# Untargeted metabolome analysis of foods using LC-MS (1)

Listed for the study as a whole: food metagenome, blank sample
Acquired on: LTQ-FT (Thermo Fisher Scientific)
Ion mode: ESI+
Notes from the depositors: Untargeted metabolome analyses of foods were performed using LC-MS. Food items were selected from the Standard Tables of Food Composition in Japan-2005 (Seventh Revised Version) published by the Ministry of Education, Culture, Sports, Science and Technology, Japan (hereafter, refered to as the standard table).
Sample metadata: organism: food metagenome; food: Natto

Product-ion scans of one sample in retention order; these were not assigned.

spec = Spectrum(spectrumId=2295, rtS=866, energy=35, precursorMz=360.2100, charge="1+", ions=[(147.0055,0.068),(148.0475,0.052),(185.0774,0.158),(213.1276,1.000),(228.1089,0.094),(229.1277,0.137),(341.4045,0.065),(342.2684,0.118),(343.2472,0.282),(350.7434,0.057)])

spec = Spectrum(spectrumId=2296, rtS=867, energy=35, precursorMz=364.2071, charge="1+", ions=[(200.1600,0.081),(215.2158,0.241),(216.2041,0.305),(232.9431,0.325),(234.0518,1.000),(321.3818,0.129),(346.3684,0.117),(347.3579,0.227),(356.1046,0.712),(356.9008,0.237)])

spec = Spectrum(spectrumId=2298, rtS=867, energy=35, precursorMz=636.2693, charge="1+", ions=[(244.1492,0.081),(245.2359,0.050),(270.9955,0.040),(288.8817,0.046),(307.0353,0.044),(324.9582,1.000),(359.2057,0.052),(486.8254,0.478),(617.3149,0.048),(618.3582,0.148)])

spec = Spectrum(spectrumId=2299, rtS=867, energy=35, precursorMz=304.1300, ions=[(126.9762,0.228),(149.9459,0.072),(154.8885,1.000),(175.1037,0.123),(215.0630,0.281),(247.1150,0.054),(257.9581,0.065),(268.1508,0.075),(286.1349,0.318),(287.2100,0.190)])

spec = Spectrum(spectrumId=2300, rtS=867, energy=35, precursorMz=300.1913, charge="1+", ions=[(183.0895,0.109),(187.0426,1.000),(211.0005,0.749),(282.1469,0.024)])

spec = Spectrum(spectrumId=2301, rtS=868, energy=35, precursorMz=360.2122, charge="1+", ions=[(147.0150,0.064),(148.0123,0.089),(185.1778,0.152),(212.9875,1.000),(227.1321,0.041),(228.1039,0.084),(229.0104,0.182),(342.3281,0.147),(343.1725,0.276),(350.8443,0.069)])

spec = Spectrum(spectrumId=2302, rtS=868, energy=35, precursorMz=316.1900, ions=[(183.0041,0.234),(199.0095,0.081),(203.0684,0.572),(210.9880,1.000),(215.2087,0.032),(229.1841,0.067),(272.3350,0.021),(298.1943,0.700),(307.0204,0.037)])

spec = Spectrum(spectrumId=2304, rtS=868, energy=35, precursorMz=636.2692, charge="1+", ions=[(244.1137,0.093),(245.1474,0.054),(288.6857,0.068),(324.8702,1.000),(342.6993,0.109),(358.1543,0.051),(486.8804,0.678),(504.7841,0.105),(617.3395,0.064),(618.3325,0.159)])

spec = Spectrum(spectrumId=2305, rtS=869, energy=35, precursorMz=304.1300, ions=[(126.9914,0.209),(149.9246,0.073),(154.9820,1.000),(175.0480,0.155),(215.0074,0.395),(247.1836,0.082),(257.9755,0.091),(268.0690,0.057),(286.2118,0.313),(287.2313,0.188)])

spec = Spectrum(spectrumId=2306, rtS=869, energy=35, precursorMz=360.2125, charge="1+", ions=[(146.9267,0.043),(147.9449,0.047),(185.0288,0.172),(213.0584,1.000),(227.1767,0.025),(228.0967,0.040),(229.1058,0.108),(324.9026,0.060),(342.0879,0.160),(343.2314,0.303)])

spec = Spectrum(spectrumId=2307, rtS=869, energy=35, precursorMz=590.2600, ions=[(258.0568,0.377),(276.1000,0.294),(315.0634,0.442),(444.1987,0.874),(458.2553,0.584),(459.2957,0.177),(554.2206,0.198),(571.4242,0.372),(572.3073,0.788),(573.3224,1.000)])

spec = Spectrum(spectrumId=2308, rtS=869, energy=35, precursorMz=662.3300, ions=[(418.1942,0.231),(436.2367,0.611),(443.3975,0.252),(476.3846,0.157),(539.2512,0.209),(557.3948,0.264),(626.3333,0.172),(627.4166,0.279),(644.4047,1.000),(645.3936,0.488)])

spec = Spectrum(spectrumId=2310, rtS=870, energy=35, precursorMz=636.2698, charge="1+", ions=[(244.2153,0.086),(245.2605,0.059),(324.3027,0.091),(324.9453,1.000),(342.1605,0.061),(343.0086,0.068),(486.4670,0.155),(487.0933,0.414),(617.2556,0.064),(618.2337,0.185)])

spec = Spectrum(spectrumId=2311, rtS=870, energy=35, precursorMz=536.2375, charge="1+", ions=[(244.1983,0.123),(276.1617,0.256),(304.2353,0.410),(310.1602,0.100),(417.1882,0.100),(500.1990,0.157),(501.3095,0.191),(517.3195,0.363),(518.3532,1.000),(519.3706,0.167)])

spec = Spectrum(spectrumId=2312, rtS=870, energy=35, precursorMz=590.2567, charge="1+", ions=[(258.0769,0.392),(276.1841,0.410),(298.0402,0.154),(315.1030,0.390),(444.2327,1.000),(458.2836,0.584),(556.3214,0.205),(571.3300,0.235),(572.4308,0.765),(573.3928,0.751)])

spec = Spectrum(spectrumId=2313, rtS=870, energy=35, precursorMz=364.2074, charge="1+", ions=[(244.2590,0.143),(251.2649,0.109),(266.1132,0.204),(307.7840,0.227),(311.2002,0.134),(329.1478,0.097),(342.4170,0.211),(347.0701,0.592),(355.9796,1.000),(356.8424,0.214)])

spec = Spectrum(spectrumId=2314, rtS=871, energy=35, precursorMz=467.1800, ions=[(187.0896,0.034),(205.0005,0.084),(217.1284,0.062),(263.1250,0.104),(302.0592,0.098),(320.2000,0.441),(403.2149,0.152),(421.2641,0.034),(431.1847,0.442),(449.2188,1.000)])

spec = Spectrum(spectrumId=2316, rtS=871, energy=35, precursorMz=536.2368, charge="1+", ions=[(244.2982,0.041),(248.2897,0.052),(275.2089,0.048),(304.2056,1.000),(399.3863,0.037),(428.8128,0.040),(482.3015,0.066),(517.1967,0.113),(518.3439,0.267),(527.5690,0.037)])

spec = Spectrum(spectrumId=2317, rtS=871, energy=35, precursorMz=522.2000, ions=[(294.1608,0.141),(310.2648,0.134),(324.9412,0.136),(375.2031,0.138),(485.3721,0.230),(486.5075,0.468),(487.3619,0.137),(503.2642,0.916),(504.2803,1.000),(505.2467,0.359)])

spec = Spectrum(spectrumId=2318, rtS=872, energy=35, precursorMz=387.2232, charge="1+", ions=[(187.0806,0.535),(203.1263,0.732),(253.3081,0.293),(254.1560,0.878),(270.2080,0.317),(271.9573,0.793),(288.3004,1.000),(369.1993,0.749),(370.1970,0.204),(378.2253,0.114)])

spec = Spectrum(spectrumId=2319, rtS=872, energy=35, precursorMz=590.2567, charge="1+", ions=[(258.1364,0.385),(276.0363,0.453),(298.1764,0.180),(315.1473,0.357),(444.2455,1.000),(458.4052,0.561),(556.3218,0.215),(571.3476,0.288),(572.3147,0.576),(573.3375,0.745)])

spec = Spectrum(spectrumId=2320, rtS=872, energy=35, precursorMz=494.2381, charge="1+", ions=[(218.1495,0.081),(312.3686,0.082),(348.2317,0.077),(366.2981,0.146),(405.0209,0.177),(449.3448,0.152),(475.3334,0.088),(476.2628,0.370),(477.2260,1.000),(484.7082,0.094)])

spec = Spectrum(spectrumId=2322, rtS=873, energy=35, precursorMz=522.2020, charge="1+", ions=[(294.2107,0.109),(375.3514,0.152),(485.2159,0.212),(486.3612,0.472),(487.0811,0.371),(503.2668,0.611),(504.3467,1.000),(505.1754,0.519),(512.6024,0.237),(513.5366,0.111)])

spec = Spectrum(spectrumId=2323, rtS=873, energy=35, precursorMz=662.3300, ions=[(418.1547,0.202),(436.2753,0.574),(443.2562,0.310),(476.3815,0.171),(539.3702,0.200),(557.3185,0.332),(627.4377,0.273),(643.4556,0.204),(644.3699,1.000),(645.2725,0.478)])

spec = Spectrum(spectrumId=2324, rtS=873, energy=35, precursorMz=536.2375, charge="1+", ions=[(244.0996,0.058),(276.1177,0.062),(304.1213,1.000),(417.2041,0.079),(499.8720,0.058),(500.8124,0.084),(517.2601,0.091),(518.3625,0.367),(519.4631,0.087),(527.2618,0.088)])

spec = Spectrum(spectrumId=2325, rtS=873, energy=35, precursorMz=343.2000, ions=[(173.0089,0.107),(205.1098,0.032),(206.0039,0.038),(228.0732,0.129),(230.2439,0.046),(244.0750,0.072),(285.8596,0.040),(307.9501,0.036),(325.1613,1.000),(326.2765,0.172)])

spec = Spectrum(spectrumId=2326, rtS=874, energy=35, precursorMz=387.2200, ions=[(187.0314,0.466),(203.1281,1.000),(215.1419,0.142),(254.1797,0.728),(270.1796,0.220),(272.0413,0.673),(288.2853,0.581),(369.1989,0.555),(370.3016,0.078),(378.1908,0.076)])

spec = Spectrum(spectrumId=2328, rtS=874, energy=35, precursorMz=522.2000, ions=[(294.2434,0.145),(310.3367,0.162),(458.1320,0.152),(485.4579,0.277),(486.2798,0.411),(487.2449,0.233),(503.2864,1.000),(504.3118,0.874),(505.3349,0.286),(513.6166,0.154)])

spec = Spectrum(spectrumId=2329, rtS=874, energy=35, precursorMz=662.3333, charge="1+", ions=[(418.1592,0.184),(436.1514,0.692),(443.1079,0.216),(476.4827,0.218),(486.5640,0.108),(539.2667,0.129),(557.3320,0.410),(627.1672,0.234),(644.3405,1.000),(645.3680,0.429)])

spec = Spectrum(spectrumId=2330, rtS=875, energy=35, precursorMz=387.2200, ions=[(187.1271,0.453),(203.0870,1.000),(215.1909,0.079),(253.1588,0.201),(254.1950,0.876),(270.2687,0.177),(272.0502,0.634),(288.3351,0.543),(369.2315,0.635),(378.1696,0.183)])

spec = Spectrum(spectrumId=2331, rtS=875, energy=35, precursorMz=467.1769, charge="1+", ions=[(205.0382,0.086),(217.1259,0.044),(263.1049,0.086),(302.1233,0.105),(320.2219,0.417),(403.2449,0.176),(431.2271,0.401),(449.1587,1.000),(455.4203,0.045),(457.5183,0.091)])

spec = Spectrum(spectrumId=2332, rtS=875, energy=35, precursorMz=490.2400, ions=[(241.2068,0.063),(269.2360,0.150),(286.1580,0.374),(287.2470,0.103),(304.1817,0.466),(342.9159,0.085),(371.2347,0.167),(454.1950,0.159),(472.1894,0.791),(473.2933,1.000)])

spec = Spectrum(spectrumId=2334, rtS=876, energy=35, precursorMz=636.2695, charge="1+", ions=[(324.3364,0.232),(325.0218,1.000),(325.9724,0.569),(487.0717,0.492),(487.9227,0.459),(490.1191,0.216),(504.9213,0.213),(618.6676,0.272),(619.3914,0.877),(620.3517,0.677)])

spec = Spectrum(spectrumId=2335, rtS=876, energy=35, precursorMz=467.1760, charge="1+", ions=[(205.0515,0.156),(217.1840,0.059),(262.9980,0.074),(302.1490,0.149),(320.1766,0.515),(385.3000,0.052),(403.2492,0.188),(431.1749,0.430),(448.7147,0.161),(449.3528,1.000)])

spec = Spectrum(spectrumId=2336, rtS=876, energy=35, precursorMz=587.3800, ions=[(357.0489,0.189),(359.3323,0.228),(415.3469,0.379),(456.4142,0.219),(472.3784,0.186),(474.0831,0.234),(568.4509,0.318),(569.3579,1.000),(570.3229,0.208),(577.9271,0.171)])

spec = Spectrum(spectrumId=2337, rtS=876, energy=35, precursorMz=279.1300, ions=[(116.0291,0.302),(136.0305,0.162),(164.9998,0.052),(166.0543,0.046),(182.0491,1.000),(216.8809,0.037),(233.2025,0.561),(261.0726,0.223),(262.1230,0.559),(267.8103,0.091)])

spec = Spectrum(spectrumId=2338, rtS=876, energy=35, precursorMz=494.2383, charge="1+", ions=[(218.1628,0.058),(328.2411,0.055),(348.1745,0.057),(362.7213,0.067),(366.2800,0.113),(405.2123,0.174),(449.3130,0.109),(475.3126,0.122),(476.3707,0.415),(477.2984,1.000)])

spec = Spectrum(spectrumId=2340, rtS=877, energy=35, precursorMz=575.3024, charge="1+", ions=[(217.0400,0.099),(234.1264,0.060),(331.1895,0.208),(342.2720,0.092),(349.1337,0.292),(425.2238,0.085),(443.2490,0.859),(539.3693,0.053),(557.3082,1.000),(558.2595,0.210)])

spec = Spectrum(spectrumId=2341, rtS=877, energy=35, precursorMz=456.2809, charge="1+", ions=[(244.1621,1.000),(245.0984,0.101)])

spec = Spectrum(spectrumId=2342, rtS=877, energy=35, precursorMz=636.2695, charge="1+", ions=[(324.8882,0.971),(325.9236,1.000),(342.6540,0.168),(384.8835,0.256),(486.7423,0.444),(488.0222,0.971),(523.5255,0.186),(601.4805,0.156),(619.3564,0.598),(620.4423,0.356)])

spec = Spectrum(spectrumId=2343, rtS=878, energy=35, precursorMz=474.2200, ions=[(228.1324,0.293),(231.9528,0.182),(357.3028,0.253),(387.3885,0.168),(416.8598,0.263),(436.9618,0.200),(438.2789,0.374),(456.4047,1.000),(457.3645,0.383),(465.0628,0.299)])

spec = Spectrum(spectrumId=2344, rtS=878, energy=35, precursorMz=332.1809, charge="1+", ions=[(185.0615,0.040),(215.0084,0.040),(219.1415,0.070),(243.1173,1.000),(314.2076,0.076),(323.0056,0.064),(323.7923,0.022)])

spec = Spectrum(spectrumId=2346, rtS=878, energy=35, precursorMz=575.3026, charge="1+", ions=[(217.1004,0.086),(234.1392,0.064),(331.2069,0.231),(342.2344,0.094),(349.2408,0.314),(425.2505,0.063),(443.2209,0.866),(540.3520,0.051),(557.3139,1.000),(558.2682,0.183)])

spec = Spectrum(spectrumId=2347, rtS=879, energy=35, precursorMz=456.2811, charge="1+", ions=[(244.1140,1.000),(245.1239,0.071)])

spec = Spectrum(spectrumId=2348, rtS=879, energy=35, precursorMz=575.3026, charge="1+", ions=[(217.0464,0.086),(234.1777,0.076),(331.1772,0.238),(332.2242,0.068),(349.1417,0.301),(425.2017,0.077),(443.2327,0.821),(444.3255,0.249),(557.3073,1.000),(558.3032,0.496)])

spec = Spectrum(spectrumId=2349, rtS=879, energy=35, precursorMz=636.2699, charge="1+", ions=[(324.9128,0.875),(325.9567,0.410),(486.8348,0.558),(488.1550,0.292),(490.5071,0.187),(583.2380,0.124),(601.3215,0.135),(618.3822,0.389),(619.3980,1.000),(620.2790,0.262)])

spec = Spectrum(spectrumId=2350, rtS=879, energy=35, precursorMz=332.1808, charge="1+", ions=[(184.9763,0.023),(215.1714,0.051),(219.1070,0.074),(235.1788,0.023),(243.1043,1.000),(257.1927,0.036),(310.1188,0.032),(314.2643,0.135),(322.9662,0.146),(323.8067,0.044)])

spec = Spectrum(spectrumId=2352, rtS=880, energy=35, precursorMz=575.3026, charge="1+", ions=[(217.0260,0.069),(313.1431,0.065),(331.1379,0.213),(342.1796,0.068),(349.1371,0.307),(425.2505,0.064),(443.2193,0.798),(540.3015,0.053),(557.2851,1.000),(558.3746,0.167)])

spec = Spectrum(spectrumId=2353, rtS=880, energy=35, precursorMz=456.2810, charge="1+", ions=[(227.2313,0.020),(244.1244,1.000),(245.2090,0.098)])

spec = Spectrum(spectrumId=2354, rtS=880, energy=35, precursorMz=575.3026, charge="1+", ions=[(313.2189,0.065),(331.1215,0.207),(342.1720,0.079),(349.1249,0.322),(425.2239,0.073),(443.2646,0.835),(444.2567,0.196),(540.3098,0.064),(557.3622,1.000),(558.3334,0.413)])

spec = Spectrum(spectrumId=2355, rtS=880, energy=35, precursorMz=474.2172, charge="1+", ions=[(162.9662,0.279),(228.1221,0.450),(244.2577,0.189),(324.9168,0.467),(357.1531,0.194),(417.1543,0.306),(437.7824,0.334),(438.7146,0.211),(456.2607,1.000),(465.1259,0.705)])

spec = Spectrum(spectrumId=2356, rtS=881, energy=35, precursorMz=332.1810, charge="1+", ions=[(148.0102,0.033),(185.0513,0.035),(215.0521,0.029),(219.0454,0.045),(243.1014,1.000),(314.0835,0.090),(322.9454,0.027)])

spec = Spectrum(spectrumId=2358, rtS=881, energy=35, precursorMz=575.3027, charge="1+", ions=[(217.0806,0.078),(234.1867,0.070),(331.1255,0.271),(342.2531,0.099),(349.1492,0.390),(443.2233,0.845),(444.2652,0.217),(557.3358,1.000),(558.2881,0.539),(559.4585,0.071)])

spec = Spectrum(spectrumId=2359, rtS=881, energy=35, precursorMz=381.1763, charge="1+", ions=[(133.0013,0.038),(221.1500,0.195),(248.9821,1.000),(261.0562,0.030),(362.2943,0.041),(363.2400,0.057)])

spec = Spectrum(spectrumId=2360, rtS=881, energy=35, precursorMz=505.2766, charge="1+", ions=[(198.1268,0.112),(209.0542,0.241),(225.1614,0.347),(226.0365,0.710),(243.0784,1.000),(244.1924,0.220),(263.1378,0.442),(486.3795,0.267),(487.3451,0.534),(488.3548,0.598)])

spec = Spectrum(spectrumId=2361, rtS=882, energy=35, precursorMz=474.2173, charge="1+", ions=[(262.3163,0.170),(357.2169,0.289),(359.3596,0.227),(374.9331,0.233),(438.2769,0.221),(439.3103,0.191),(455.4936,0.611),(456.4070,1.000),(457.1855,0.202),(465.1649,0.235)])

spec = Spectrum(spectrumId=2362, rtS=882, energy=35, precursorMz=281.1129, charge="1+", ions=[(119.9187,1.000),(133.8747,0.026),(143.0449,0.021),(170.9166,0.021),(206.1520,0.024),(263.1739,0.159),(264.0187,0.046),(272.1498,0.023)])

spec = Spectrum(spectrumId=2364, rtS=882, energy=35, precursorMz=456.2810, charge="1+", ions=[(227.1527,0.024),(244.1195,1.000)])

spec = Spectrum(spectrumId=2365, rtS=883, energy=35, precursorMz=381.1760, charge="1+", ions=[(132.9038,0.028),(221.0511,0.146),(249.1147,1.000),(261.0568,0.037),(362.2729,0.034),(363.2507,0.072)])

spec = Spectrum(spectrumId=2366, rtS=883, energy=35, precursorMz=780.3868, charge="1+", ions=[(243.1275,0.042),(332.2348,0.031),(419.2667,0.074),(437.3354,1.000),(536.4686,0.064),(554.4052,0.083),(675.4139,0.096),(744.5031,0.073),(761.8332,0.040),(762.5587,0.327)])
